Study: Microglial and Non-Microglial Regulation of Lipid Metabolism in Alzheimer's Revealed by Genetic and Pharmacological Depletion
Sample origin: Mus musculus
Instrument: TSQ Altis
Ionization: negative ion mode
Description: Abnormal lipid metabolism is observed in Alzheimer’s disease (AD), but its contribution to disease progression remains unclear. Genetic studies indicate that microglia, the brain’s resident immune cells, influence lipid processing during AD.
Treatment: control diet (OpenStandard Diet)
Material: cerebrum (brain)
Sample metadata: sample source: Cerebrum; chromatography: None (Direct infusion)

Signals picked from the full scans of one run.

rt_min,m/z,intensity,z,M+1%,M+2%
0.02,911.6,3.4e4,-,-,-
0.03,575.9,6.5e4,-,-,-
0.03,690.5,4.3e4,-,-,-
0.03,912.6,4.1e4,-,-,-
0.03,983.7,2.1e4,-,-,-
0.03,814.4,1.3e5,-,-,-
0.03,869.2,3.6e4,-,-,-
0.03,737.7,3.4e4,-,-,-
0.04,647.0,6.4e4,-,-,-
0.04,930.1,5.0e4,-,-,-
0.04,990.8,4.1e4,-,-,-
0.04,902.7,3.8e4,-,-,-
0.05,620.5,7.6e4,-,-,-
0.05,865.2,5.7e4,-,-,-
0.05,721.0,4.4e4,-,-,-
0.05,957.8,4.1e4,-,-,-
0.05,996.6,2.8e4,-,-,-
0.05,999.2,2.7e4,-,-,-
0.05,963.0,2.3e4,-,-,-
0.05,947.8,1.7e4,-,-,-
0.06,615.8,4.5e4,-,-,-
0.06,989.5,2.3e4,-,-,-
0.07,682.4,1.0e5,-,-,-
0.07,708.0,8.5e4,-,-,-
0.07,590.9,7.7e4,-,-,-
0.07,633.7,7.1e4,-,-,-
0.07,671.4,6.9e4,-,-,-
0.07,668.3,6.7e4,1,60,-
0.07,634.8,5.7e4,-,-,-
0.07,690.2,5.6e4,-,-,-
0.07,829.7,5.5e4,-,-,-
0.07,744.0,5.5e4,-,-,-
0.07,713.3,5.1e4,-,-,-
0.07,704.3,5.0e4,-,-,-
0.07,618.3,4.5e4,-,-,-
0.07,982.2,3.8e4,-,-,-
0.08,841.3,6.0e4,-,-,-
0.08,610.9,5.6e4,-,-,-
0.08,602.0,5.2e4,-,-,-
0.08,819.9,5.1e4,-,-,-
0.08,984.1,5.0e4,-,-,-
0.08,972.1,4.5e4,-,-,-
0.08,894.4,4.2e4,-,-,-
0.08,732.3,3.4e4,-,-,-
0.08,947.4,3.3e4,-,-,-
0.08,913.4,2.8e4,-,-,-
0.08,529.9,2.1e4,-,-,-
0.08,664.6,7.8e4,-,-,-
0.08,509.4,5.5e4,-,-,-
0.08,952.8,4.6e4,-,-,-
0.08,966.3,4.2e4,-,-,-
0.08,705.9,4.0e4,-,-,-
0.09,757.6,9.3e4,-,-,-
0.09,759.1,7.8e4,-,-,-
0.09,645.2,7.2e4,-,-,-
0.09,855.9,7.1e4,-,-,-
0.09,986.5,5.9e4,-,-,-
0.09,920.1,5.7e4,-,-,-
0.09,943.7,5.7e4,-,-,-
0.09,959.6,4.9e4,-,-,-
0.09,719.0,4.8e4,-,-,-
0.09,931.6,4.8e4,-,-,-
0.09,950.6,4.4e4,-,-,-
0.09,988.7,4.2e4,-,-,-
0.09,899.7,4.1e4,-,-,-
0.09,916.2,3.8e4,-,-,-
0.09,974.8,3.2e4,-,-,-
0.10,676.1,8.3e4,-,-,-
0.10,623.6,7.1e4,-,-,-
0.10,852.9,6.8e4,-,-,-
0.10,712.1,5.9e4,-,-,-
0.10,933.0,5.7e4,-,-,-
0.10,698.7,4.8e4,-,-,-
0.10,649.8,4.6e4,-,-,-
0.10,982.6,4.6e4,-,-,-
0.10,897.9,4.4e4,-,-,-
0.10,902.3,2.6e4,-,-,-
0.11,936.4,7.4e4,-,-,-
0.11,661.9,5.8e4,-,-,-
0.11,650.3,5.3e4,-,-,-
0.11,610.4,5.0e4,-,-,-
0.11,951.4,5.0e4,-,-,-
0.11,970.2,4.6e4,1,62,-
0.11,704.8,4.6e4,-,-,-
0.11,911.2,4.2e4,-,-,-
0.11,963.5,3.8e4,-,-,-
0.11,994.6,3.8e4,-,-,-
0.11,741.0,3.3e4,-,-,-
0.12,709.6,1.3e5,-,-,-
0.12,707.5,6.9e4,-,-,-
0.12,857.0,6.3e4,-,-,-
0.12,904.6,5.8e4,-,-,-
0.12,595.4,5.1e4,-,-,-
0.12,613.6,4.8e4,-,-,-
0.12,900.7,4.1e4,-,-,-
0.12,873.6,3.6e4,-,-,-
0.12,871.0,3.3e4,-,-,-
0.12,531.5,3.0e4,-,-,-
0.12,948.3,3.0e4,-,-,-
0.12,897.1,2.6e4,-,-,-
0.12,980.9,2.2e4,-,-,-
0.13,717.5,7.6e4,-,-,-
0.13,893.8,7.1e4,-,-,-
0.13,515.6,7.1e4,-,-,-
0.13,870.7,7.0e4,-,-,-
0.13,983.5,6.3e4,-,-,-
0.13,677.5,5.7e4,-,-,-
0.13,752.9,4.7e4,-,-,-
0.13,666.9,4.1e4,-,-,-
0.13,606.1,3.9e4,-,-,-
0.13,937.7,3.5e4,-,-,-
0.13,874.2,3.3e4,-,-,-
0.13,899.0,3.1e4,-,-,-
0.13,958.1,3.1e4,-,-,-
0.13,967.5,2.9e4,-,-,-
0.13,716.5,9.0e4,-,-,-
0.13,801.4,8.2e4,-,-,-
0.13,684.7,8.0e4,-,-,-
0.13,760.1,7.3e4,-,-,-
0.13,636.7,6.8e4,-,-,-
0.13,915.7,4.9e4,-,-,-
0.13,706.8,4.8e4,-,-,-
0.13,998.6,4.8e4,1,47,-
0.13,690.6,4.4e4,-,-,-
0.13,738.9,4.0e4,-,-,-
0.13,569.4,3.9e4,-,-,-
0.14,802.2,7.8e4,-,-,-
0.14,634.3,7.4e4,-,-,-
0.14,714.2,6.7e4,-,-,-
0.14,782.0,6.6e4,-,-,-
0.14,753.7,6.6e4,-,-,-
0.14,963.7,6.5e4,-,-,-
0.14,647.4,6.4e4,-,-,-
0.14,608.6,6.2e4,-,-,-
0.14,502.0,6.2e4,-,-,-
0.14,624.5,5.5e4,-,-,-
0.14,996.6,4.7e4,1,43,-
0.14,939.6,4.6e4,1,80,-
0.15,713.3,7.5e4,-,-,-
0.15,667.6,6.9e4,-,-,-
0.15,584.9,6.1e4,-,-,-
0.15,638.4,6.1e4,-,-,-
0.15,894.6,5.9e4,-,-,-
0.15,975.5,5.3e4,-,-,-
0.15,919.5,5.2e4,-,-,-
0.15,648.9,4.9e4,-,-,-
0.15,926.9,4.9e4,-,-,-
0.15,594.6,4.4e4,-,-,-
0.15,914.9,4.1e4,-,-,-
0.15,946.6,3.7e4,-,-,-
0.16,658.0,9.8e4,-,-,-
0.16,897.5,9.7e4,-,-,-
0.16,717.1,8.3e4,-,-,-
0.16,549.3,7.4e4,-,-,-
0.16,925.3,6.0e4,-,-,-
0.16,741.5,5.3e4,-,-,-
0.16,663.6,5.2e4,-,-,-
0.16,616.3,4.7e4,-,-,-
0.16,954.3,4.5e4,-,-,-
0.16,930.6,4.5e4,-,-,-
0.16,511.9,4.1e4,-,-,-
0.16,960.7,4.1e4,-,-,-
0.16,614.3,4.0e4,-,-,-
0.16,992.1,4.0e4,-,-,-
0.16,987.6,3.2e4,-,-,-
0.16,996.1,3.1e4,-,-,-
0.17,677.8,1.0e5,-,-,-
0.17,759.2,1.0e5,-,-,-
0.17,583.8,7.3e4,-,-,-
0.17,637.4,7.1e4,-,-,-
0.17,734.3,6.7e4,-,-,-
0.17,625.7,5.8e4,-,-,-
0.17,524.4,5.6e4,-,-,-
0.17,698.3,5.1e4,-,-,-
0.17,671.7,4.1e4,-,-,-
0.17,872.6,4.0e4,-,-,-
0.17,596.4,3.9e4,-,-,-
0.17,829.4,3.9e4,-,-,-
0.17,841.9,3.9e4,-,-,-
0.17,979.2,3.8e4,-,-,-
0.17,871.9,3.4e4,-,-,-
0.17,981.4,3.0e4,-,-,-
0.18,772.8,1.1e5,-,-,-
0.18,695.5,9.4e4,-,-,-
0.18,514.7,9.4e4,-,-,-
0.18,673.3,9.0e4,-,-,-
0.18,802.8,8.0e4,-,-,-
0.18,745.8,7.2e4,-,-,-
0.18,646.1,6.7e4,-,-,-
0.18,801.8,6.6e4,-,-,-
0.18,667.2,5.5e4,-,-,-
0.18,615.6,5.4e4,-,-,-
0.18,636.3,4.5e4,-,-,-
0.18,957.8,4.4e4,-,-,-
0.18,982.6,4.4e4,-,-,-
0.18,657.1,7.7e4,-,-,-
0.18,599.5,7.5e4,-,-,-
0.18,727.2,6.8e4,-,-,-
0.18,702.8,6.7e4,-,-,-
0.18,899.5,6.1e4,-,-,-
